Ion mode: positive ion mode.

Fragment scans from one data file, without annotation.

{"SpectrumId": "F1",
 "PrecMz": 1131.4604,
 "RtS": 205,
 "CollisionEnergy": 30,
 "m_z": [122.9244,206.8858,208.8844,226.8497,290.8472,291.8507,458.7693,542.7312,543.7357,626.6926,710.6554,794.6163,795.6180,878.5770,879.5767],
 "I": [100,79,6,12,85,11,27,24,6,10,13,11,9,7,8]}

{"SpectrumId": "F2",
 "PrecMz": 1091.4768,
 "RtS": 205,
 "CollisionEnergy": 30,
 "m_z": [122.9245,124.9227,206.8860,208.8840,226.8454,290.8472,292.8458,458.7693,542.7301,544.7310],
 "I": [100,21,71,21,38,56,23,18,15,19]}

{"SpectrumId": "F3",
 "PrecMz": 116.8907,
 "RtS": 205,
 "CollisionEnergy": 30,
 "m_z": [40.9613,71.0685,72.0808,100.0757,116.8909],
 "I": [21,1,2,7,100]}

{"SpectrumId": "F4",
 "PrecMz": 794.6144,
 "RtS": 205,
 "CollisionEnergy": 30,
 "m_z": [122.9244,206.8857,226.8402,226.8561,290.8472,374.8083,458.7698,542.7310,626.6930],
 "I": [100,72,5,8,38,4,33,60,5]}

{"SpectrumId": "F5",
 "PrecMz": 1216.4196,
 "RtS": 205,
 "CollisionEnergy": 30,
 "m_z": [206.8856,208.8838,226.8275,226.8400,226.8577,226.8711,290.8471,292.8454,458.7697,542.7309,544.7283,712.6522,794.6149,796.6105,878.5775,880.5728,964.5335,1048.4977],
 "I": [86,17,15,63,73,13,100,31,15,11,14,10,15,25,11,27,27,16]}

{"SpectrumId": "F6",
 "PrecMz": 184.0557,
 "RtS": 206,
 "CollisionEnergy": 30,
 "m_z": [100.1120,138.1026,166.0499,184.0557],
 "I": [1,1,1,100]}

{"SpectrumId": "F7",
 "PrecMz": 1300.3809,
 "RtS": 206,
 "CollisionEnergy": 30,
 "m_z": [206.8858,208.8844,226.8271,226.8365,226.8539,290.8472,292.8455,374.8090,458.7712,460.7680,542.7307,796.6141,878.5771,880.5751,962.5378,964.5372,1048.5017,1132.4507],
 "I": [56,8,12,29,100,79,16,7,18,10,13,8,8,22,9,24,25,7]}

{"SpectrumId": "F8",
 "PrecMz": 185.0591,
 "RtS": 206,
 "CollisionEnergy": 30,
 "m_z": [101.1154,107.0603,121.0759,126.0913,137.0709,149.0710,167.0815,185.0593],
 "I": [1,1,1,3,1,2,1,100]}

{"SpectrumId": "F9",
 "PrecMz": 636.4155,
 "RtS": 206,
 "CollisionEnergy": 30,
 "m_z": [112.8957,114.8930,116.8908,188.8259,226.8385,226.8556,260.7607,262.7581,264.7556,334.6933,336.6908,338.6880,340.6852,484.5543,486.5533,488.5503,560.4849,562.4828],
 "I": [100,59,4,3,4,9,7,21,12,5,22,22,5,3,16,12,3,6]}

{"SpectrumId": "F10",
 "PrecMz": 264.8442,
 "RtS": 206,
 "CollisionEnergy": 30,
 "m_z": [112.8956,130.0497,219.1743,226.8532],
 "I": [100,45,23,42]}

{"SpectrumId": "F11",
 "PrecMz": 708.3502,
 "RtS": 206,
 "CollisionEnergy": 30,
 "m_z": [112.8957,114.8931,226.8432,260.7607,262.7581,264.7553,334.6936,336.6907,338.6887,484.5558,486.5534,558.4890,560.4857,632.4207,634.4183],
 "I": [100,31,7,19,20,4,6,11,5,13,11,10,17,4,13]}

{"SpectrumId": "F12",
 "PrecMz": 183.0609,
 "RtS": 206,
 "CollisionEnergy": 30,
 "m_z": [101.1155,183.0613],
 "I": [1,100]}

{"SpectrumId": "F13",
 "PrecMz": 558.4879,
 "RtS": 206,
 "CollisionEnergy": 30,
 "m_z": [112.8956,114.8929,226.8427,226.8586,260.7606,262.7578,334.6931,336.6905,484.5550],
 "I": [100,18,8,3,14,11,9,12,9]}

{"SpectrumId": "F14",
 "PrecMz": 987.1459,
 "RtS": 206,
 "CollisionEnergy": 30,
 "m_z": [112.8956,114.8930,226.8433,226.8591,260.7605,262.7576,264.7552,334.6935,336.6906,338.6880,486.5529,784.2803,786.2778,858.2144,860.2061,932.1429,934.1396],
 "I": [100,43,57,19,21,28,13,14,33,23,12,19,11,14,12,25,83]}

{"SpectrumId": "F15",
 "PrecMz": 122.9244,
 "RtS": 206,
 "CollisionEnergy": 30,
 "m_z": [80.0497,95.0604,122.9245],
 "I": [3,32,100]}

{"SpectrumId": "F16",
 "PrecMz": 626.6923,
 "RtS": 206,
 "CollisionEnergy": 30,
 "m_z": [122.9245,206.8858,226.8491,290.8475,374.8081,458.7698,542.7307],
 "I": [100,63,33,47,10,44,6]}

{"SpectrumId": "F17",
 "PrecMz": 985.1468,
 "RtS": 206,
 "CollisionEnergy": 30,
 "m_z": [112.8956,114.8930,188.8255,226.8490,260.7604,262.7576,264.7550,334.6936,336.6906,338.6880,484.5542,486.5513,782.2831,784.2802,856.2123,858.2109,930.1478,932.1441],
 "I": [100,27,5,45,23,24,6,14,30,14,12,9,9,12,8,11,18,70]}

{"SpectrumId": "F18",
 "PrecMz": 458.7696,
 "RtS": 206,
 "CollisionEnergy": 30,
 "m_z": [122.9244,206.8857,226.8543,290.8470],
 "I": [100,45,5,48]}

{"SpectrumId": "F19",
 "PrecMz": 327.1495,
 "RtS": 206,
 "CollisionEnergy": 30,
 "m_z": [182.0577,183.0612,184.0556,327.1507],
 "I": [11,8,100,12]}

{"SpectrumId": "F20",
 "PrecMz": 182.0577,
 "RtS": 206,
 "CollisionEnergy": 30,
 "m_z": [100.1121,138.0504,154.0722,182.0578],
 "I": [1,1,1,100]}

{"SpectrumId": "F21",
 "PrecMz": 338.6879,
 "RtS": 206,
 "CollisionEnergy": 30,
 "m_z": [112.8957,114.8930,116.8909,182.0576,188.8255,196.0732,226.8447,226.8492,262.7580,264.7554,338.6882],
 "I": [100,92,9,9,5,10,4,5,27,32,4]}

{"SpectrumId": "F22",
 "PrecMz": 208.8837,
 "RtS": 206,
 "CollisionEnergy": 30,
 "m_z": [122.9244,124.9225,163.0865],
 "I": [50,100,12]}

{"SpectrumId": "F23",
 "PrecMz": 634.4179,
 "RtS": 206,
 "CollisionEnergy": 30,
 "m_z": [112.8957,114.8930,226.8419,226.8594,260.7607,262.7580,264.7554,334.6932,336.6909,338.6883,484.5561,486.5529,560.4853],
 "I": [100,35,6,4,12,21,5,9,25,10,11,16,8]}

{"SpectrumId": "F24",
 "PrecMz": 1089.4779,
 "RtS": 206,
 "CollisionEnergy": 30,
 "m_z": [122.9245,206.8858,226.8401,226.8560,290.8470,458.7696,542.7310],
 "I": [81,59,59,100,62,30,27]}

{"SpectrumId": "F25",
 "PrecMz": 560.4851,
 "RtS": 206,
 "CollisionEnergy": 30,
 "m_z": [112.8957,114.8930,226.8518,260.7608,262.7580,264.7554,334.6936,336.6907,338.6880,484.5559,486.5527],
 "I": [100,40,6,9,18,4,5,14,8,5,12]}

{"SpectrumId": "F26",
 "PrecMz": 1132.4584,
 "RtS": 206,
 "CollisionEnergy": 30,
 "m_z": [122.9244,124.9228,206.8858,208.8835,226.8407,226.8568,290.8471,292.8453,458.7693,460.7677,542.7304,544.7296,710.6522,712.6511,794.6132,796.6157,880.5753,964.5345],
 "I": [100,15,80,17,14,15,85,28,12,11,18,18,9,21,12,24,23,10]}

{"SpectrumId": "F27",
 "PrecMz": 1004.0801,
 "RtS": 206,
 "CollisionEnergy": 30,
 "m_z": [112.8957,114.8930,226.8418,226.8454,226.8579,260.7607,262.7578,334.6934,336.6906,338.6884,482.5581,484.5552,706.3535,708.3505,854.2189,856.2151,930.1473,1004.0795],
 "I": [100,19,12,21,11,25,18,25,22,5,5,9,14,16,10,24,29,34]}

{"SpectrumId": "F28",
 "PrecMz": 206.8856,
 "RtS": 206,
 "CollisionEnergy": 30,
 "m_z": [122.9244],
 "I": [100]}

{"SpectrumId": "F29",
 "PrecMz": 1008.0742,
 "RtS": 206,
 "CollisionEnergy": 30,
 "m_z": [112.8957,114.8930,226.8528,260.7610,262.7580,264.7556,334.6934,336.6907,338.6881,486.5531,708.3499,710.3483,712.3444,858.2119,860.2090,932.1456,934.1413,1008.0746],
 "I": [100,43,23,17,24,11,11,30,22,11,9,16,8,16,17,11,28,39]}

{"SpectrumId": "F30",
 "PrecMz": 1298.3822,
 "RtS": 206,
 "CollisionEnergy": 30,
 "m_z": [206.8857,226.8384,226.8492,226.8542,226.8768,290.8472,292.8459,374.8085,458.7697,542.7312,710.6540,794.6132,878.5760,962.5372,1046.5004,1130.4594],
 "I": [72,10,51,37,4,100,3,11,25,10,9,21,37,43,31,10]}

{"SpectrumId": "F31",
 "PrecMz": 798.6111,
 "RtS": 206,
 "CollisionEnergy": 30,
 "m_z": [122.9245,124.9227,206.8858,208.8838,226.8269,226.8394,226.8490,226.8571,226.8634,290.8475,292.8452,458.7693,460.7684,462.7664,542.7299,544.7296,546.7275,630.6895],
 "I": [100,59,69,64,7,37,77,45,10,24,43,11,34,18,10,55,55,9]}

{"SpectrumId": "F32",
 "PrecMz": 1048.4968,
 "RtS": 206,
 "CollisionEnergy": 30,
 "m_z": [122.9244,124.9226,206.8857,208.8834,226.8405,226.8565,290.8470,292.8460,458.7698,460.7681,542.7306,544.7293,626.6904,628.6909,710.6566,712.6517,796.6152,880.5769],
 "I": [100,13,69,24,32,40,71,24,11,7,20,20,7,12,8,20,22,11]}

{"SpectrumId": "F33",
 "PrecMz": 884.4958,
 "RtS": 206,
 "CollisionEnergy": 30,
 "m_z": [112.8957,114.8930,226.8422,226.8597,260.7609,262.7579,264.7550,486.5529,488.5502,560.4846,562.4828,564.4790,613.4894,615.4832,617.4838,668.4905,670.4858],
 "I": [80,44,100,66,15,35,32,17,20,33,40,32,16,37,25,18,35]}

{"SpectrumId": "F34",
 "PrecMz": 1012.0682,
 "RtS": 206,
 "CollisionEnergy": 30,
 "m_z": [112.8957,114.8930,226.8424,226.8541,260.7606,262.7579,264.7555,336.6906,338.6879,340.6855,488.5497,712.3447,714.3420,862.2083,864.2050,936.1400,938.1361,1012.0690],
 "I": [100,68,19,38,13,29,22,21,32,18,15,18,18,25,16,21,30,45]}

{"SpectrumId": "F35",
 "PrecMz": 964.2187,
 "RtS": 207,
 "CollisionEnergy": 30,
 "m_z": [112.8957,114.8929,226.8241,226.8401,226.8495,226.8560,260.7609,262.7580,264.7554,334.6934,336.6908,338.6886,484.5550,486.5531,708.3511,856.2148,858.2122],
 "I": [100,33,10,41,98,58,23,26,9,22,33,16,14,13,10,45,100]}

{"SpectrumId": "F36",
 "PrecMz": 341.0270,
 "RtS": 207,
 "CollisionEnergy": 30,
 "m_z": [112.8955,114.8930,164.9949,182.0577,198.0529,226.8493,264.7549,341.0281],
 "I": [4,10,5,100,4,7,3,10]}

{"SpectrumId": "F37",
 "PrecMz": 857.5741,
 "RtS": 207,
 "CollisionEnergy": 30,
 "m_z": [112.8958,226.8497,260.7602,262.7584,334.6932,336.6913,482.5572,484.5551,486.5540,590.5623,592.5602,645.5602],
 "I": [36,100,22,20,10,11,17,50,25,18,14,13]}

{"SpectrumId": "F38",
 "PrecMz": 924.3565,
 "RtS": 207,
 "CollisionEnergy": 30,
 "m_z": [112.8957,114.8931,226.8458,226.8614,260.7609,262.7581,264.7550,334.6936,336.6905,338.6880,484.5543,486.5539,488.5493,560.4863,708.3513,710.3481,712.3475],
 "I": [100,42,60,8,18,36,16,8,22,19,13,24,13,10,43,93,49]}

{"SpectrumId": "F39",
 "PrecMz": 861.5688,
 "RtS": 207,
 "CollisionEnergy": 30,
 "m_z": [112.8957,114.8929,226.8379,226.8490,226.8536,260.7606,262.7581,264.7562,336.6917,338.6884,484.5548,486.5532,488.5508,590.5630,592.5582,594.5562,647.5594],
 "I": [52,28,21,82,100,17,38,25,20,24,38,86,46,11,33,41,23]}

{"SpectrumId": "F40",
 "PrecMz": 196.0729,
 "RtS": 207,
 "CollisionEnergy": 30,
 "m_z": [93.0448,121.0396,137.0709,196.0732],
 "I": [4,89,4,100]}

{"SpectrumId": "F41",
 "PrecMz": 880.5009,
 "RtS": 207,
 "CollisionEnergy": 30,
 "m_z": [112.8957,114.8929,226.8425,226.8496,226.8600,260.7609,262.7580,264.7556,484.5554,486.5529,558.4869,560.4848,562.4830,611.4916,613.4890,615.4855,666.4933,668.4879],
 "I": [100,33,50,77,25,34,44,13,20,26,31,54,18,23,50,24,33,25]}

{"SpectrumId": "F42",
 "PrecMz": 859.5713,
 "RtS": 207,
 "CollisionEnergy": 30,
 "m_z": [112.8956,114.8929,226.8493,260.7609,262.7578,264.7560,334.6940,336.6911,338.6890,482.5597,484.5559,486.5529,488.5500,590.5614,592.5596,594.5566,645.5615,647.5591],
 "I": [65,29,100,38,53,17,12,25,16,15,88,84,25,27,57,31,22,19]}

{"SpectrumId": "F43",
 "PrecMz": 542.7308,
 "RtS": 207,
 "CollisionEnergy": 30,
 "m_z": [122.9244,206.8857,226.8554,290.8471,374.8087,458.7693],
 "I": [100,44,5,74,8,9]}

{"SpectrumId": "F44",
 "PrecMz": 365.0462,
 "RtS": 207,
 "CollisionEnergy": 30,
 "m_z": [226.8446,226.8611,365.0461],
 "I": [22,6,100]}

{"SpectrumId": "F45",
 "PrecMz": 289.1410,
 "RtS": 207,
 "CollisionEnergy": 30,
 "m_z": [226.8443,226.8508,226.8611,289.1410],
 "I": [20,26,8,100]}

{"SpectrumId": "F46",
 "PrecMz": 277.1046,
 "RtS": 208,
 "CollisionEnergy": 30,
 "m_z": [226.8529,277.1046],
 "I": [5,100]}

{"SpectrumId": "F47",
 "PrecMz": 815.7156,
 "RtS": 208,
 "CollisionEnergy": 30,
 "m_z": [112.8958,226.8495,260.7612,262.7582,334.6935,336.6904,338.6881,387.6960,389.6942,440.6988,442.6972,444.6945,548.7043,550.7009],
 "I": [11,100,25,16,47,65,12,10,13,9,19,9,14,12]}

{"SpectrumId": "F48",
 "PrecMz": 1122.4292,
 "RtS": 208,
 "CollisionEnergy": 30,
 "m_z": [122.9245,206.8857,226.8256,226.8354,226.8491,226.8526,280.8182,282.8159,290.8473,292.8455,450.7387,534.6999,618.6595,702.6250,786.5839,868.5490,870.5458,954.5057],
 "I": [94,56,11,20,84,100,63,52,76,16,12,15,11,35,69,17,54,35]}

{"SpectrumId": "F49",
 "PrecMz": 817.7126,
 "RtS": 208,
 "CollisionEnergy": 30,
 "m_z": [226.8442,260.7611,262.7583,334.6928,336.6905,338.6884,442.6971,444.6945,548.7034,550.7012],
 "I": [20,20,43,40,100,53,29,25,22,43]}

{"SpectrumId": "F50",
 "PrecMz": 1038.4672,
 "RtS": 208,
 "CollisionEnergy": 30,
 "m_z": [112.8956,114.8930,122.9244,206.8857,226.8409,226.8515,226.8571,280.8185,282.8160,290.8469,292.8452,532.7028,534.7004,618.6613,700.6273,702.6235,786.5847,870.5447],
 "I": [100,47,94,64,55,88,55,51,51,52,16,15,26,22,16,43,58,29]}

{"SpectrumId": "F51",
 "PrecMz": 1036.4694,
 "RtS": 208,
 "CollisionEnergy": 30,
 "m_z": [112.8957,122.9246,196.8569,206.8860,226.8259,226.8382,226.8559,280.8183,290.8472,364.7800,448.7421,532.7027,616.6618,700.6259,784.5871,868.5471],
 "I": [100,69,10,46,11,47,90,87,62,12,14,32,21,43,49,20]}

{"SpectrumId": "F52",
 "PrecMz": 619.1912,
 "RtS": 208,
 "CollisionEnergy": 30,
 "m_z": [112.8957,114.8930,122.9245,124.9225,198.8543,206.8859,208.8838,226.8492,280.8185,282.8158,290.8478,292.8456,366.7767,448.7409,450.7389,534.7004,619.1915],
 "I": [10,9,6,1,1,3,1,6,2,4,2,1,1,2,7,2,100]}

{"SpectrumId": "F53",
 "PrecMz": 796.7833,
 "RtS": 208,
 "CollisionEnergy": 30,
 "m_z": [112.8959,226.8395,226.8546,260.7608,262.7580,264.7558,368.7648,421.7679,423.7650,529.7707],
 "I": [30,20,41,64,100,28,15,30,27,16]}

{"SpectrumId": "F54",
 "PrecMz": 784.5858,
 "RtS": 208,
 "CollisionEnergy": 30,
 "m_z": [112.8956,122.9244,196.8571,206.8857,226.8348,226.8489,226.8518,280.8184,290.8473,448.7404,458.7692,532.7022,542.7319,616.6627],
 "I": [100,58,12,35,4,31,31,46,18,23,4,79,5,11]}

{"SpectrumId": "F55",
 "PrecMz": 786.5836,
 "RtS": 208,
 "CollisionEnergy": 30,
 "m_z": [112.8956,114.8930,122.9244,124.9225,206.8856,226.8432,226.8458,226.8491,226.8598,280.8182,282.8158,290.8471,448.7405,450.7384,532.7023,534.7001,618.6616,619.1912],
 "I": [92,62,89,14,43,37,69,64,14,32,43,23,13,26,29,100,23,34]}

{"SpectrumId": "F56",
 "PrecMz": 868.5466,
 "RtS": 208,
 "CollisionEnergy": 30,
 "m_z": [112.8956,122.9244,196.8570,206.8857,226.8449,226.8593,226.8622,226.8731,280.8183,290.8472,364.7794,448.7407,458.7697,532.7022,542.7314,616.6637,700.6249,784.5844],
 "I": [100,67,13,40,35,6,7,5,60,25,5,16,9,67,9,24,20,6]}

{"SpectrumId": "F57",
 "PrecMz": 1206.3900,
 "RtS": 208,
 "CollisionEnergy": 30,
 "m_z": [206.8857,208.8846,226.8516,280.8183,282.8163,290.8473,292.8457,448.7412,450.7394,534.7007,702.6237,786.5846,868.5446,870.5446,954.5052,1038.4688],
 "I": [86,15,100,73,56,87,25,25,22,14,24,49,15,78,81,24]}

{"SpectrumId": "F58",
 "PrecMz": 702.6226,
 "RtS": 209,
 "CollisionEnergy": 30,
 "m_z": [112.8957,114.8930,122.9244,124.9226,196.8569,198.8546,206.8858,208.8837,226.8530,280.8183,282.8159,290.8472,366.7771,448.7406,450.7388,532.7030,534.7003,619.1917],
 "I": [100,76,69,11,8,11,33,9,21,23,33,18,9,21,56,9,53,62]}

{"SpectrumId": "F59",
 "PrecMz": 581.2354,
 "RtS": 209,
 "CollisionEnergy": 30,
 "m_z": [112.8957,226.8372,226.8455,226.8544,226.8618,226.8740,497.0343,497.1187,581.2355],
 "I": [2,3,11,10,2,1,2,2,100]}

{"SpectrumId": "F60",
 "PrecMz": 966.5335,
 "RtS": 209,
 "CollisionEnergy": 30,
 "m_z": [122.9244,124.9226,206.8858,208.8837,226.8444,226.8602,290.8470,292.8452,294.8435,460.7686,542.7310,544.7294,546.7279,628.6905,630.6887,712.6518,714.6513,798.6133],
 "I": [100,46,66,37,57,13,43,48,8,13,19,43,30,14,10,15,16,11]}
